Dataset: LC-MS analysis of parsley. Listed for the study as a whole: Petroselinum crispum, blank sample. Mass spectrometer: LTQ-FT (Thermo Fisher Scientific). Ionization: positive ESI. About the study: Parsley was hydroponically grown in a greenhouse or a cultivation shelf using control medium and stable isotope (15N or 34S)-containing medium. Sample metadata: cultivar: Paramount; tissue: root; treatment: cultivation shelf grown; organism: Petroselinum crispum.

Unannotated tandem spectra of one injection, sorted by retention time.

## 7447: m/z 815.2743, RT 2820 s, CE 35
Tall, 50-100%: 652.7252	660.4016	685.6194	797.3625
Medium, 15-50%: 413.1957	431.0750	476.4286	507.5402	527.4150	548.9368	617.1144	640.1342	649.9429	653.5351	667.5201	689.7980	771.4807	796.4869

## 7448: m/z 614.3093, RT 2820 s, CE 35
Tall, 50-100%: 596.3594
Medium, 15-50%: 363.2197	364.2206	385.3509	458.3397	459.3123	468.4260	498.0179	549.5458	558.6335	568.2221	576.0965	582.4280	585.1426	595.1870	597.3996	599.3489
Short, 0-15%: 554.5864

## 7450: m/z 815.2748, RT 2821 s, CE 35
Tall, 50-100%: 660.4872	753.8136	796.8274	797.5345
Medium, 15-50%: 363.9592	369.2825	518.3684	559.4033	571.5679	617.2730	663.2220	667.3695	682.6152	683.5460	685.3954	761.1965	771.6624	779.2265

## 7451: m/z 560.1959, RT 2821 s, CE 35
Tall, 50-100%: 495.1896	496.0114	541.4080
Medium, 15-50%: 292.3341	308.1831	320.1574	331.3142	337.2784	430.2549	471.0071	485.4783	486.9523	506.5743	535.1951	542.2214
Short, 0-15%: 304.1629	363.0642	500.4002

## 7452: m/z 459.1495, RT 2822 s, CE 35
Tall, 50-100%: 211.0872	441.2097
Medium, 15-50%: 234.9868	253.2360	277.1852	301.2135	319.1673	405.0638	423.1920
Short, 0-15%: 223.0844	245.1740	250.8916	386.0193	395.2155	398.8828	422.4095	443.2635	449.5083

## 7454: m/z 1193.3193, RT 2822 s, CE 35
Tall, 50-100%: 621.3226	1016.5127	1027.5667
Medium, 15-50%: 402.2722	574.5334	744.6330	926.8734	994.2301	1064.5248	1071.2375	1110.8270	1134.4468	1149.4731	1175.3953	1176.4933
Short, 0-15%: 709.0090	1133.4785

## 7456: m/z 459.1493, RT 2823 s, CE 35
Tall, 50-100%: 211.0979	441.1727
Medium, 15-50%: 235.0214	253.1939	277.1073	319.2082	405.1597	423.2583
Short, 0-15%: 155.1195	179.0561	203.1407	223.0659	301.2267	422.2120	436.5101	440.2225	449.3887	450.4987

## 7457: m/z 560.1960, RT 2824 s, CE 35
Tall, 50-100%: 541.6962
Medium, 15-50%: 291.1142	308.0634	388.1959	391.8213	413.2919	430.2656	431.1187	481.2310	486.9247	488.1906	495.7007	502.5587	515.4786	520.1939	523.4306	524.1792	543.4902

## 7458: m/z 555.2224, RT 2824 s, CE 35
Tall, 50-100%: 537.3237
Medium, 15-50%: 335.1328	473.2885	491.1546	501.3134	519.1779	536.6332
Short, 0-15%: 305.2709	351.1207	425.4747	427.2703	429.3048	445.3618	455.2729	475.4211	478.9941	479.9060	509.2416

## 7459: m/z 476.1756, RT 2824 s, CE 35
Tall, 50-100%: 211.0761
Medium, 15-50%: 203.1138	235.1227	277.2427	423.2593	440.7722
Short, 0-15%: 146.9364	179.0182	189.1195	295.9661	300.3489	319.2437	405.0990	411.4669	438.8371	451.9819	457.2213	467.2576

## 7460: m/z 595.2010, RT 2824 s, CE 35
Tall, 50-100%: 301.1193
Medium, 15-50%: 302.1314	463.0602	464.2421
Short, 0-15%: 286.0839	433.1958	434.1650	551.4146	577.3860	578.3439

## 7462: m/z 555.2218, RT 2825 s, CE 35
Tall, 50-100%: 537.3198
Medium, 15-50%: 393.2111	473.3047	501.2752	519.3950
Short, 0-15%: 277.2331	305.2048	351.2192	399.2016	409.2193	411.2457	447.3726	455.4100	479.5594	483.2955	491.3947	509.3467	518.6585

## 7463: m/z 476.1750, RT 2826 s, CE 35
Tall, 50-100%: 211.1169	234.9855	423.0338	459.0918
Medium, 15-50%: 179.1261	277.2082	458.2707
Short, 0-15%: 203.1053	252.1908	301.2665	319.2419	329.3083	336.9303	355.1347	405.0218	420.2341	431.4060	457.4255

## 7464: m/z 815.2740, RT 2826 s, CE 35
Tall, 50-100%: 771.4729	783.5333	797.1234	798.3589
Medium, 15-50%: 365.0774	432.2440	458.0590	568.2330	619.0018	623.0510	639.6213	660.2213	685.2935	686.5627	741.6655	762.8572	780.3057	791.5411

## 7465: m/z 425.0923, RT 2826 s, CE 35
Tall, 50-100%: 406.4585	407.2071
Medium, 15-50%: 249.1219	302.9420	389.1963
Short, 0-15%: 220.9376	225.2718	231.0083	245.0468	281.1596	293.1302	320.2764	359.8961	362.2915	365.2553	378.1711	396.8456	410.2277

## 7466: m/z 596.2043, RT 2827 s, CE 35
Tall, 50-100%: 301.1186
Medium, 15-50%: 302.2061	463.1552	464.2176
Short, 0-15%: 286.1351	433.2029	434.1640	558.8989	577.3397	578.2769

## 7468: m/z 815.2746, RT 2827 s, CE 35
Tall, 50-100%: 797.4283	798.4225
Medium, 15-50%: 293.0657	361.3384	462.5379	604.9928	618.2806	636.2535	643.2129	653.3417	669.2911	687.5856	690.4933	711.6744	718.9239	748.1360	751.6187	804.1953

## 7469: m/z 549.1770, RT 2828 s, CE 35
Tall, 50-100%: 531.2460
Medium, 15-50%: 387.1165	501.3093	513.1995
Short, 0-15%: 186.9733	257.2787	317.2413	343.2271	357.2797	425.3327	433.2414	459.2324	477.2447	487.3171	499.2632	503.3701	505.2829	517.1168

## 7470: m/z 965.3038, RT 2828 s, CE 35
Tall, 50-100%: 689.3458	779.8120	898.7518	917.0170	919.3303	921.1111	946.0126
Medium, 15-50%: 347.2137	606.9254	634.2731	640.1878	667.7516	682.6521	772.6371	788.6049	803.6426	947.2872	948.3477

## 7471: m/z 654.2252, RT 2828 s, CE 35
Tall, 50-100%: 271.0856	272.0976	273.0753
Medium, 15-50%: 434.1566	435.1830
Short, 0-15%: 274.1042	433.0892	436.2183	490.2139	491.1927	521.3093	635.2757

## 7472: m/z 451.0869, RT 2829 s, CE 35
Tall, 50-100%: 203.0361
Short, 0-15%: 231.0856	433.3621

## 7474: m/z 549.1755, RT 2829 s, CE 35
Tall, 50-100%: 531.1851
Medium, 15-50%: 433.2632	459.2159	501.3381	503.3629	513.2082
Short, 0-15%: 317.1599	343.2274	357.1392	387.1689	395.2372	425.2684	477.1626	487.2205	499.2612	505.1795	517.3187	519.2944

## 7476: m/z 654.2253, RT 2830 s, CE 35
Tall, 50-100%: 271.0670	272.1406	273.0965
Medium, 15-50%: 433.1349	434.1530	435.2083
Short, 0-15%: 274.1463	325.2958	436.1451	490.3068	491.2678	521.1993	635.3408

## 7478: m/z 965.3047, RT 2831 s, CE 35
Tall, 50-100%: 540.2784	542.4848	909.0657	947.1860
Medium, 15-50%: 401.4110	431.4847	460.2648	556.2237	699.2928	717.4178	753.7402	754.7985	770.3775	785.2905	818.6401	880.4034	920.3752	946.5235

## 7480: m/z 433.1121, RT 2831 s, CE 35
Tall, 50-100%: 271.0775

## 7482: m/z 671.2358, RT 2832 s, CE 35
Tall, 50-100%: 451.3093	495.3852
Medium, 15-50%: 359.4291	584.4810	627.6454	652.4478	653.5329
Short, 0-15%: 335.1694	423.3574	509.1636	512.1986	531.0259	551.3554	585.3138	589.7162	628.9557	638.5752	641.2232

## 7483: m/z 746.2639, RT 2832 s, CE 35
Tall, 50-100%: 703.2955	715.3763	716.1556	728.5125
Medium, 15-50%: 271.1786	272.1676	354.2390	356.3250	421.3596	424.2258	439.3859	443.5435	451.1891	470.0346	615.3726	642.1999	674.1580	702.3566

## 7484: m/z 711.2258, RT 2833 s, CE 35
Tall, 50-100%: 454.1597	549.2365	648.5362	692.5346
Medium, 15-50%: 257.2101	399.2481	403.0749	426.7588	459.2449	510.5214	513.2725	528.3972	531.3475	564.9609	580.5708	656.4606	693.4339	694.3542

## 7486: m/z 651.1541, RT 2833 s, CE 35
Tall, 50-100%: 271.0540
Medium, 15-50%: 433.1442
Short, 0-15%: 489.2036	519.1688

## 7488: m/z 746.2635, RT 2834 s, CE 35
Tall, 50-100%: 531.0395	548.8356	551.7652	581.4091	637.8301	664.7346	672.0467	675.5248	691.5956	700.2394	710.4878	727.7313	728.5129
Medium, 15-50%: 337.4066	407.2435	599.4777	639.4767	673.0084

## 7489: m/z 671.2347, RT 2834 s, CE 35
Tall, 50-100%: 495.3120	584.4023
Medium, 15-50%: 451.2686	627.3325
Short, 0-15%: 272.1983	297.2173	374.4119	407.3057	427.3867	458.5384	459.4274	464.1800	487.2134	514.7437	551.4211	613.4786	639.3287	653.4153

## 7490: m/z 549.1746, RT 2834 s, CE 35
Tall, 50-100%: 531.2336
Medium, 15-50%: 433.2169	459.2269	501.2751	503.2770	505.2922	513.2323	532.2482
Short, 0-15%: 317.0984	343.2054	425.2587	460.2168	477.1200	487.3284	499.2221	502.3242	504.2892	514.3359

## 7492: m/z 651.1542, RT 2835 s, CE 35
Tall, 50-100%: 271.0734
Medium, 15-50%: 433.2437
Short, 0-15%: 489.1414	519.2659

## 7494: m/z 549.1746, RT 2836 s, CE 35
Tall, 50-100%: 531.3013	532.2799
Medium, 15-50%: 433.1748	459.2139	501.0433	503.3013	513.2617	514.2626
Short, 0-15%: 317.2190	343.1437	434.2714	460.3056	477.2513	487.2827	502.3229	504.2939	505.2261	506.3019

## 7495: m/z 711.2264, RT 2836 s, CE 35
Tall, 50-100%: 459.2897	692.3150	693.3667	694.7881
Medium, 15-50%: 398.9453	453.4509	454.1773	505.1910	531.3104	549.1323	581.6870	613.0477	623.8555	639.6000	649.3274	666.2474	667.0232	683.6106

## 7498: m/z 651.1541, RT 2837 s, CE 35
Tall, 50-100%: 271.0855
Medium, 15-50%: 433.1123
Short, 0-15%: 272.1058	434.1785	489.1981	519.1744

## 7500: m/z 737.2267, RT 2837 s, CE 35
Tall, 50-100%: 271.0980	433.1636
Short, 0-15%: 313.2399	575.3260

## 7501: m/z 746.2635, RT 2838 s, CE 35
Tall, 50-100%: 481.1771	703.4739	728.9838
Medium, 15-50%: 387.4448	481.9374	487.0824	497.3629	518.4404	534.2906	584.4503	627.1824	639.0837	666.3801	684.7462	702.4797	717.0579	721.0146	729.7006

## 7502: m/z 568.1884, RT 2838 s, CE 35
Tall, 50-100%: 531.2531	549.2290
Medium, 15-50%: 187.0241	503.2078	532.2160	550.1956
Short, 0-15%: 271.1348	272.1573	273.1461	485.2368	487.2482	499.1782	504.2169	505.2748	513.2400	517.2451	521.1608	522.2496

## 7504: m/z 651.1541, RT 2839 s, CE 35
Tall, 50-100%: 271.1295
Medium, 15-50%: 433.1555
Short, 0-15%: 272.1044	434.1974	489.2228	519.1662

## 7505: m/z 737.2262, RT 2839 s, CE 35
Tall, 50-100%: 271.0922	433.0814
Short, 0-15%: 557.3792	575.2977	719.4878

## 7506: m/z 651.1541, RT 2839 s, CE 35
Tall, 50-100%: 271.0805	272.0432
Medium, 15-50%: 434.1638
Short, 0-15%: 273.1430	433.1884	435.1913	490.2221	520.1754

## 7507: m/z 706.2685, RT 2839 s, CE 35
Tall, 50-100%: 457.5562	541.5307	544.2523	549.3467	662.4251	670.7447	687.4756
Medium, 15-50%: 201.0740	317.0811	367.3804	550.1979	559.1432	577.0530	605.2950	613.2084	633.9157	647.2420	651.3854

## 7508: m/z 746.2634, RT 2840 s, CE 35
Tall, 50-100%: 387.2318	728.2860	729.4263
Medium, 15-50%: 441.9758	457.5593	571.6439	585.0137	614.6734	616.5569	617.9691	623.1182	678.7954	699.6553	703.3350	708.0568	732.4244	737.9087
Short, 0-15%: 695.2866

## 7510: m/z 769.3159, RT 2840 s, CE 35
Tall, 50-100%: 751.3586
Medium, 15-50%: 725.2640	733.2986
Short, 0-15%: 372.9809	413.6516	438.2321	590.9339	631.3342	637.2993	641.2673	681.7607	689.6177	703.4094	716.7688	721.5667	739.3797	740.4265	750.3936

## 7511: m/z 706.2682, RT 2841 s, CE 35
Tall, 50-100%: 219.1738	540.8194	561.4460	597.3848	662.9722	668.2987	687.3571	688.3347
Medium, 15-50%: 199.1760	408.7961	445.4315	484.0037	592.1338	614.5661	644.1447	660.4877	667.6016	678.5632

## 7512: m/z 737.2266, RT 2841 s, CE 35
Tall, 50-100%: 271.0544	433.0939
Medium, 15-50%: 272.1142	434.1520
Short, 0-15%: 557.2642	575.2856	576.3558	720.4078

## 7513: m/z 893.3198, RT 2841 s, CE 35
Tall, 50-100%: 871.0372	873.8462	874.8098
Medium, 15-50%: 327.9629	408.2213	430.4061	515.2490	568.5191	576.8798	589.4765	642.8387	746.0262	760.7272	762.4467	848.6425	857.5698	861.4600	869.5438

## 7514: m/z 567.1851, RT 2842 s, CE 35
Tall, 50-100%: 531.2519	549.2119
Medium, 15-50%: 187.0714	503.2415	532.3156	550.2214
Short, 0-15%: 271.0789	273.2040	435.2309	487.3323	488.3295	504.3060	505.3381	513.2286	514.2712	517.3357	521.2847	522.3626

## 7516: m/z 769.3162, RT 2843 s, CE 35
Tall, 50-100%: 751.3055
Medium, 15-50%: 725.4650
Short, 0-15%: 249.2221	464.9933	520.9316	559.2100	593.2776	607.3721	621.2458	636.5718	688.3901	720.7792	721.5106	733.3547	748.3953

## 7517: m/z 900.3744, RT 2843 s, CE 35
Tall, 50-100%: 330.2519	716.3388
Medium, 15-50%: 261.0467	580.4427	606.3334	758.4804	785.4992	813.3944	882.3942
Short, 0-15%: 275.1565	312.2845	390.2717	465.2786	491.3040	507.2806	535.2261	604.3632	719.2904

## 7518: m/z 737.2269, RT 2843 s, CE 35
Tall, 50-100%: 271.1046	433.0891
Short, 0-15%: 272.1852	313.1017	434.1831	575.3032	576.3779

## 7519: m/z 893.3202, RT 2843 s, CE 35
Tall, 50-100%: 760.6053	874.4845
Medium, 15-50%: 328.3024	359.3500	432.1104	476.1515	555.5701	590.7779	604.9463	644.8935	731.2117	818.7003	849.5308	873.0642
Short, 0-15%: 579.1800	616.0822	746.5273	856.7207

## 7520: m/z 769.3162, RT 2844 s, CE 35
Tall, 50-100%: 752.4487
Medium, 15-50%: 751.4233
Short, 0-15%: 333.2460	353.3268	407.2345	432.0533	436.2607	441.3521	462.2672	467.4692	474.4084	593.3080	641.3842	667.2520	720.8873	722.2202	738.2327	739.4487

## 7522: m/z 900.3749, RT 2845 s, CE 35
Tall, 50-100%: 330.2871	716.2678
Medium, 15-50%: 580.3566	606.3917	785.4260	813.4011	882.4216
Short, 0-15%: 261.1271	275.1617	312.2892	390.3364	465.3359	507.3368	535.3119	604.3455	701.3650	758.5279	883.5276

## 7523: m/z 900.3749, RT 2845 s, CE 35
Tall, 50-100%: 330.1645	716.3156
Medium, 15-50%: 261.0887	331.2467	580.3820	606.3386	717.4037	758.4719	785.3643	786.4725	813.4395	882.5330	883.4955
Short, 0-15%: 275.1540	312.1996	390.2383	604.3838	814.5015

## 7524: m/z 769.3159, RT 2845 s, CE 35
Tall, 50-100%: 751.2969	752.3169
Medium, 15-50%: 734.1794
Short, 0-15%: 584.3892	590.4009	640.4116	641.3220	649.8322	661.7710	663.1672	691.9658	695.3581	697.1068	721.3979	723.7779	733.1417	737.3871	753.3949

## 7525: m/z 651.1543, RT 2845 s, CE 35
Tall, 50-100%: 271.1609	272.0912	520.1385
Medium, 15-50%: 434.1724	519.1400
Short, 0-15%: 273.1016	403.0953	404.2169	433.1602	435.3143	521.1883

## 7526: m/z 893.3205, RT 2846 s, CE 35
Tall, 50-100%: 875.8696	876.4806	877.1945
Medium, 15-50%: 436.3378	459.1530	540.3077	548.8481	569.0057	645.5967	690.3234	712.9175	753.0715	762.4454	804.7585	810.2835	836.0418	850.4902	863.7117

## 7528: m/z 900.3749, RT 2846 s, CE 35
Tall, 50-100%: 330.1493	716.2953
Medium, 15-50%: 261.0395	331.2652	390.1778	580.2975	604.2479	717.3950	758.5175	785.3782	813.4750	882.5006
Short, 0-15%: 275.2158	465.2953	535.2637	606.3720	814.4603	883.5259
